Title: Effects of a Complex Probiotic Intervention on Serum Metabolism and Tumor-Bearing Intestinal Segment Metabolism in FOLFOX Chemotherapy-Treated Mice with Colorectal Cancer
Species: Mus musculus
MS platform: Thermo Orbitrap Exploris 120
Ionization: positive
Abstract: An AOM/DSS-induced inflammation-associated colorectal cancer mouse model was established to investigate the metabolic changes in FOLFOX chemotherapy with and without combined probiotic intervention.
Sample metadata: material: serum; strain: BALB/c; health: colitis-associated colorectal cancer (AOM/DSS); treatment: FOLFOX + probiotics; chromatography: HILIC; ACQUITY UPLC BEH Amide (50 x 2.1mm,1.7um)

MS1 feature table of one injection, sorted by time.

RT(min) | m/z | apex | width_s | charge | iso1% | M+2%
1.85 | 1103.796 | 1.4e6 | 3 | 1 | 59 | -
1.85 | 181.028 | 1.4e6 | 5 | - | - | -
1.85 | 502.327 | 1.4e6 | 5 | - | - | -
1.85 | 115.968 | 1.1e6 | 3 | 3 | 34 | -
1.85 | 108.055 | 1.0e6 | 10 | - | - | -
1.85 | 199.001 | 8.6e5 | 10 | - | - | -
1.85 | 645.496 | 5.5e5 | 4 | - | - | -
1.85 | 116.079 | 5.5e5 | 3 | - | - | -
1.85 | 100.039 | 3.9e5 | 5 | - | - | -
1.85 | 328.247 | 3.1e5 | 5 | - | - | -
1.86 | 184.069 | 3.5e6 | 6 | - | - | -
1.86 | 228.098 | 3.1e6 | 4 | - | - | -
1.86 | 829.678 | 2.7e6 | 6 | 1 | 49 | -
1.86 | 749.444 | 2.6e6 | 3 | - | - | -
1.86 | 140.002 | 2.5e6 | 7 | - | - | -
1.86 | 1029.686 | 2.0e6 | 3 | 1 | 57 | -
1.86 | 1075.764 | 1.7e6 | 5 | 1 | 53 | -
1.86 | 975.678 | 1.4e6 | 3 | - | - | -
1.86 | 113.412 | 1.1e6 | 3 | - | - | -
1.86 | 1051.664 | 1.1e6 | 5 | - | - | -
1.86 | 532.336 | 8.6e5 | 3 | - | - | -
1.86 | 384.273 | 7.6e5 | 3 | - | - | -
1.86 | 113.077 | 7.3e5 | 3 | - | - | -
1.86 | 803.664 | 7.3e5 | 3 | - | - | -
1.86 | 548.311 | 7.2e5 | 3 | - | - | -
1.86 | 600.400 | 6.8e5 | 3 | - | - | -
1.86 | 165.051 | 6.7e5 | 5 | - | - | -
1.86 | 598.388 | 6.7e5 | 4 | - | - | -
1.86 | 836.608 | 3.5e5 | 4 | - | - | -
1.86 | 264.107 | 3.4e5 | 5 | - | - | -
1.87 | 1045.627 | 3.3e6 | 4 | 1 | 59 | -
1.87 | 110.186 | 2.9e6 | 3 | - | - | -
1.87 | 578.416 | 2.5e6 | 5 | 1 | 41 | -
1.87 | 464.312 | 2.0e6 | 4 | - | - | -
1.87 | 112.853 | 1.8e6 | 3 | - | - | -
1.87 | 1013.654 | 1.7e6 | 3 | 1 | 51 | -
1.87 | 110.298 | 1.4e6 | 3 | - | - | -
1.87 | 184.077 | 1.2e6 | 7 | - | - | -
1.87 | 1037.655 | 1.1e6 | 4 | 1 | 84 | -
1.87 | 158.012 | 1.1e6 | 5 | - | - | -
